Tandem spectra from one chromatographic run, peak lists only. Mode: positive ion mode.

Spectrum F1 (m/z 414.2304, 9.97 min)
301.196 40, 311.276 7, 353.429 9, 354.235 9
355.203 8, 356.407 7, 357.080 100, 372.079 9
378.955 7, 383.382 15, 395.221 17, 396.257 29
397.222 36, 406.237 14

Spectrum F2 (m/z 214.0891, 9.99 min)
58.951 12, 69.079 11, 87.947 52, 115.100 45
134.155 31, 137.181 11, 157.164 28, 158.098 56
168.084 19, 177.124 20, 179.110 38, 196.196 100
196.999 53, 205.176 30

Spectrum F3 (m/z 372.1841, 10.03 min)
106.126 23, 186.009 94, 186.977 17, 242.075 15
244.855 15, 256.856 15, 259.202 20, 283.295 36
311.298 17, 313.985 18, 353.323 36, 354.231 100
355.214 92, 356.197 43

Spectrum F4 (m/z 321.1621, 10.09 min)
89.114 34, 133.116 27, 177.063 22, 191.138 15
195.079 79, 206.987 15, 215.273 21, 259.266 23
262.989 39, 275.271 18, 280.090 20, 285.170 18
303.221 100, 304.307 18

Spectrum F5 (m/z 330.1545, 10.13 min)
145.129 26, 186.005 100, 207.198 11, 255.232 6
256.223 5, 258.104 18, 268.248 23, 269.094 7
270.283 30, 271.219 5, 294.178 4, 311.263 21
312.214 22, 313.234 7

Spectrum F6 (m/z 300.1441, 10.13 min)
95.084 3, 187.242 3, 199.966 9, 232.104 8
240.219 10, 244.132 7, 265.258 6, 272.179 3
282.294 100, 283.334 73, 284.094 5

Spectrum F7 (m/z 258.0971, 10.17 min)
82.918 34, 109.128 41, 179.996 28, 183.203 22
186.025 26, 190.082 49, 196.960 18, 198.071 17
200.090 17, 215.139 21, 216.998 29, 222.839 18
230.065 47, 241.221 100

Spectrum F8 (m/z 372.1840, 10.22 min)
106.146 19, 186.116 62, 187.101 32, 260.202 14
269.233 22, 283.314 19, 300.142 18, 311.353 12
314.317 19, 353.191 19, 354.238 46, 355.220 47
356.104 100, 363.230 13

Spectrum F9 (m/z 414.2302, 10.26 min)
301.242 9, 328.861 2, 354.352 1, 355.311 1
357.081 18, 357.972 2, 379.256 2, 383.312 1
384.289 2, 395.319 4, 396.322 6, 397.356 5
405.796 1, 414.233 100

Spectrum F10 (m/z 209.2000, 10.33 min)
135.092 4, 139.132 15, 148.994 74, 167.153 43
191.018 100

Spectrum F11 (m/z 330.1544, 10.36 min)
145.160 33, 186.004 100, 187.139 13, 207.163 14
237.233 6, 257.990 19, 262.208 6, 268.191 27
270.226 33, 272.147 8, 294.791 6, 311.295 33
312.197 32, 313.177 15

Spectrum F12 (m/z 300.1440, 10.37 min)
65.078 3, 123.084 3, 123.966 3, 168.086 3
186.082 5, 206.079 6, 226.209 8, 240.152 4
242.925 3, 258.256 3, 262.155 2, 282.240 34
283.202 17, 300.140 100

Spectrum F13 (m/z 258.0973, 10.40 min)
90.093 30, 109.126 51, 132.171 29, 141.102 59
183.232 33, 186.164 37, 187.011 31, 194.066 22
199.870 24, 213.152 32, 215.194 23, 228.103 24
235.228 25, 241.263 100

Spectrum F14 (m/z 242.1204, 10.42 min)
110.117 4, 112.075 5, 156.090 5, 169.001 5
179.180 11, 182.103 100, 183.119 35, 184.104 8
196.154 24, 200.086 61, 206.250 11, 224.165 65
225.261 16

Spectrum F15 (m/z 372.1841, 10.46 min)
106.126 22, 129.121 17, 186.013 100, 187.177 37
256.918 24, 269.228 37, 283.277 45, 312.283 25
314.055 19, 336.123 18, 353.311 49, 354.245 75
355.129 58, 356.154 64

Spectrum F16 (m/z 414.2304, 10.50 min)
301.192 40, 302.148 6, 346.133 10, 354.372 16
356.329 19, 357.209 100, 383.402 8, 384.298 8
395.327 19, 396.402 35, 397.292 50, 402.970 7
405.479 23, 406.401 10

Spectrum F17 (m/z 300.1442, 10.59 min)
90.985 6, 106.072 10, 168.087 31, 196.102 8
197.079 9, 206.124 9, 210.180 7, 210.963 8
232.188 41, 242.250 16, 254.179 13, 264.263 21
282.185 60, 283.337 100

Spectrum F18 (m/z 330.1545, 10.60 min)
130.030 9, 145.133 27, 185.993 100, 207.109 23
220.243 9, 237.260 10, 256.212 12, 258.168 42
268.215 29, 270.151 20, 273.119 15, 311.216 16
312.325 20, 313.225 12

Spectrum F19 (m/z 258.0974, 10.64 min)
90.060 8, 104.094 14, 140.173 6, 159.146 32
180.066 6, 186.038 9, 190.176 8, 201.199 13
212.156 11, 214.851 9, 222.274 17, 223.133 24
240.044 100, 241.202 91

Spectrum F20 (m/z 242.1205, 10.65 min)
112.988 7, 149.189 9, 179.955 5, 181.993 100
183.112 43, 196.201 11, 198.025 10, 200.124 28
200.765 5, 206.100 14, 212.192 7, 214.113 11
224.141 62, 225.148 24

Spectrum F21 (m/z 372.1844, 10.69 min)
106.132 24, 159.184 19, 186.134 100, 187.122 47
256.866 20, 283.308 49, 300.090 27, 304.193 26
311.274 23, 312.087 26, 353.396 56, 354.184 80
355.168 77, 356.123 27

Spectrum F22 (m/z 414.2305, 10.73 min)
282.046 11, 299.044 16, 301.110 97, 302.139 14
354.261 14, 356.306 22, 357.097 100, 375.894 8
379.316 9, 383.047 8, 395.189 20, 396.205 43
397.225 63, 404.954 14

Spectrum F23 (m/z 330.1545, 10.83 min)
145.165 26, 186.091 100, 207.127 9, 237.212 6
238.223 5, 258.055 10, 268.333 9, 269.181 7
270.257 44, 272.021 7, 295.205 7, 311.284 24
312.251 32, 313.115 8

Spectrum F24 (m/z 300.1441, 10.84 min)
108.009 7, 168.026 18, 182.175 11, 186.028 10
199.102 12, 211.158 28, 226.072 25, 227.269 4
240.027 25, 242.104 9, 264.329 7, 281.296 7
282.186 100, 283.289 45

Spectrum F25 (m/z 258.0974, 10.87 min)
113.098 41, 148.099 24, 154.950 30, 160.105 18
165.212 52, 196.831 31, 198.161 32, 198.960 56
200.130 20, 213.049 33, 214.007 38, 240.289 80
241.099 100, 242.254 25

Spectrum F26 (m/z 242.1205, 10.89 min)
127.095 17, 157.174 16, 165.013 44, 182.146 100
183.184 68, 184.204 24, 184.975 11, 188.167 8
196.197 23, 200.137 49, 205.254 15, 223.167 11
224.235 90, 225.117 43

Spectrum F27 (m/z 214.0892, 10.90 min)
86.091 13, 88.034 5, 114.053 6, 126.098 5
139.079 8, 140.059 8, 141.133 23, 142.187 5
156.084 20, 157.898 19, 196.085 100, 197.189 18

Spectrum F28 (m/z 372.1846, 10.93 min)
106.139 17, 186.042 100, 187.192 30, 256.832 22
283.272 44, 311.240 25, 312.267 20, 314.142 20
336.042 15, 353.217 33, 354.336 71, 355.195 72
356.072 24, 356.877 15

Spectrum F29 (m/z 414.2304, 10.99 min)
189.079 5, 226.899 5, 269.236 5, 301.054 100
302.055 23, 311.356 9, 354.387 14, 355.344 9
357.035 85, 378.158 10, 384.417 6, 395.363 15
397.303 41, 405.847 7

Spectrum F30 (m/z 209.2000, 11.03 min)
139.129 18, 148.980 95, 153.143 5, 167.121 45
182.145 22, 189.808 3, 191.134 100

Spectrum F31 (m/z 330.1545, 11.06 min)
140.959 5, 145.143 30, 186.194 100, 198.003 5
237.213 10, 255.151 6, 258.137 11, 268.244 27
269.190 13, 270.182 20, 272.912 4, 311.237 27
312.118 22, 313.161 14

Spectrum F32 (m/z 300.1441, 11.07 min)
167.966 21, 201.967 7, 225.168 15, 226.118 20
241.112 8, 242.282 19, 243.032 5, 257.783 28
259.047 13, 264.177 17, 273.314 7, 281.275 10
282.255 68, 283.203 100

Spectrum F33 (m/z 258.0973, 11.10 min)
141.938 11, 160.052 13, 176.964 16, 181.188 21
186.178 11, 195.038 13, 198.243 29, 199.168 14
210.026 7, 213.117 8, 213.946 38, 216.089 10
240.177 100, 241.103 76

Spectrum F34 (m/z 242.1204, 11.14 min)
57.042 5, 136.075 7, 154.105 16, 160.989 3
165.107 4, 182.127 100, 196.113 6, 200.156 35
206.265 7, 214.248 7, 223.243 14, 224.207 76
225.108 37, 233.090 10

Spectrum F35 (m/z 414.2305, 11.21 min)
171.005 3, 189.016 5, 301.141 21, 302.144 4
414.232 100

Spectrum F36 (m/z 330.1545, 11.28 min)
145.180 12, 186.047 33, 207.102 8, 237.291 3
238.160 3, 255.269 2, 256.322 2, 258.199 8
268.180 4, 272.961 3, 311.286 7, 312.338 7
320.039 2, 330.157 100

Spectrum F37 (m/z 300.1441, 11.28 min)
199.990 19, 214.901 27, 231.083 18, 237.212 19
240.183 33, 242.292 40, 255.935 23, 262.106 12
264.309 34, 267.819 16, 271.902 20, 279.054 13
282.321 55, 283.238 100

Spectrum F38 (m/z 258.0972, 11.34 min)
90.118 9, 103.059 8, 107.077 20, 116.022 14
137.178 13, 155.082 11, 183.223 35, 186.124 24
198.048 21, 199.013 21, 201.042 27, 239.293 17
240.291 100, 241.207 75

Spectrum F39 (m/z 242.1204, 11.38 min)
88.091 11, 121.013 7, 144.170 6, 151.171 13
153.981 7, 170.020 12, 182.071 100, 183.160 35
184.157 9, 196.176 22, 199.947 12, 205.879 9
214.168 5, 224.098 46

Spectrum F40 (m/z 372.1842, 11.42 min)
128.992 19, 186.016 100, 242.060 18, 256.758 31
259.200 24, 260.252 20, 269.314 30, 283.235 25
300.093 17, 312.311 26, 314.328 21, 353.256 46
354.268 78, 355.162 67

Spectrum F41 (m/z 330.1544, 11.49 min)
145.087 29, 186.110 100, 207.217 15, 213.183 8
237.287 8, 238.261 11, 255.249 13, 258.182 20
268.307 15, 269.107 8, 270.336 30, 311.279 13
312.268 31, 313.177 17

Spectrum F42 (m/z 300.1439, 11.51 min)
97.093 10, 106.028 28, 123.052 5, 137.091 14
199.097 8, 212.198 12, 225.271 5, 240.130 78
242.138 19, 256.121 5, 266.179 25, 268.944 14
282.090 50, 283.015 100

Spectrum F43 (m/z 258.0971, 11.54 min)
81.093 9, 111.028 5, 124.108 6, 135.161 6
170.206 6, 183.226 16, 186.147 10, 198.126 12
200.833 11, 230.266 12, 237.135 8, 239.203 6
240.175 100, 241.186 54

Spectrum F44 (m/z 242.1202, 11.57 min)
105.088 7, 137.018 9, 142.157 8, 156.166 14
165.169 18, 170.037 11, 182.136 100, 183.111 43
184.140 21, 200.167 17, 204.051 7, 206.223 18
224.157 79, 225.189 23

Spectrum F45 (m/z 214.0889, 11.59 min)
72.073 13, 97.042 29, 114.131 10, 123.062 11
124.016 10, 131.051 32, 157.120 33, 157.972 10
170.195 9, 179.072 19, 195.218 17, 196.244 100
196.981 16, 198.838 10

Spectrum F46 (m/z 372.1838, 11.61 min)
128.964 5, 130.120 3, 147.090 7, 159.139 3
186.088 11, 187.072 4, 259.271 7, 260.180 13
283.256 4, 303.998 3, 312.247 3, 354.195 13
355.280 8, 372.186 100

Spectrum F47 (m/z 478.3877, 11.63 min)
358.251 17, 359.162 11, 360.312 12, 381.162 9
392.844 14, 414.509 9, 418.086 24, 419.050 14
420.337 18, 442.115 40, 443.169 13, 460.271 80
461.259 100, 469.682 17

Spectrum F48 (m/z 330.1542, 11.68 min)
145.130 58, 169.032 10, 186.162 100, 187.067 7
201.205 17, 207.068 35, 255.318 15, 256.200 10
258.177 34, 269.263 7, 270.334 62, 311.237 12
312.275 44, 313.137 15

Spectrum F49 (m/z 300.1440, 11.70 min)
135.946 5, 200.125 10, 240.207 19, 240.920 15
243.107 7, 254.275 5, 282.296 38, 283.231 100

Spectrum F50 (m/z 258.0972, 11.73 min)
160.059 11, 183.136 10, 184.221 20, 186.069 13
190.110 6, 198.104 23, 199.048 14, 200.148 14
201.109 27, 212.154 13, 216.266 11, 223.147 10
241.246 100, 248.742 23

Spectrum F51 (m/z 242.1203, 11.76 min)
85.096 4, 106.103 6, 113.148 12, 137.178 10
142.089 9, 165.181 12, 182.153 87, 183.187 34
184.010 7, 184.968 6, 200.219 30, 206.218 10
224.115 100, 225.134 66

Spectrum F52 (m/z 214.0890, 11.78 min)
99.100 34, 132.173 39, 149.116 69, 153.104 35
154.089 100, 158.004 97, 172.027 57, 173.047 37
195.216 78

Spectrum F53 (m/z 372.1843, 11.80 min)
129.009 52, 146.908 35, 185.976 84, 242.151 36
254.737 43, 256.796 27, 259.269 61, 260.112 100
269.242 36, 283.230 29, 353.305 27, 354.229 56
355.230 83, 356.183 24

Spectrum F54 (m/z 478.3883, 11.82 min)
185.985 11, 358.104 16, 359.214 11, 418.189 20
419.102 14, 420.023 10, 437.949 12, 442.099 16
443.008 20, 456.122 11, 459.345 11, 460.203 79
461.316 100, 467.769 10

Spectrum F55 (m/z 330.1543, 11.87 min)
145.156 30, 186.120 100, 207.132 6, 238.236 13
257.040 5, 258.113 16, 268.274 21, 269.253 5
270.283 46, 274.185 5, 288.129 5, 294.127 7
311.370 15, 312.336 26

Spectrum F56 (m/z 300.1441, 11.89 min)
105.996 8, 151.022 6, 153.042 6, 168.070 19
172.166 10, 176.974 7, 182.056 5, 184.198 9
198.999 5, 242.779 21, 258.161 11, 269.838 10
282.291 60, 283.137 100

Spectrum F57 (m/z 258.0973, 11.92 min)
142.999 10, 164.060 11, 172.209 9, 183.952 20
186.129 19, 190.087 13, 198.160 21, 198.964 13
202.143 10, 226.280 16, 230.113 16, 239.255 9
240.125 100, 241.181 74

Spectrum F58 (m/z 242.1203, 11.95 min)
109.114 10, 123.090 9, 134.867 19, 143.106 7
153.102 18, 168.199 9, 182.120 100, 183.121 31
184.134 16, 188.827 7, 196.247 15, 205.153 15
224.118 93, 225.092 17

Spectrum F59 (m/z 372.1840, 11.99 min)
129.050 31, 147.097 26, 186.105 64, 187.186 11
241.173 11, 242.257 15, 256.870 10, 259.216 34
260.217 100, 283.351 26, 303.737 13, 354.181 38
355.226 36, 356.196 43

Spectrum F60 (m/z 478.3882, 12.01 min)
292.837 13, 362.237 11, 410.228 10, 416.162 10
418.138 18, 419.235 21, 420.156 17, 420.802 16
442.065 27, 443.065 17, 447.444 11, 460.104 87
461.322 100, 472.744 12

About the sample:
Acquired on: LTQ Velos ETD
Run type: blank
Method: lipidomics LC-MS/MS positive mode
Dataset: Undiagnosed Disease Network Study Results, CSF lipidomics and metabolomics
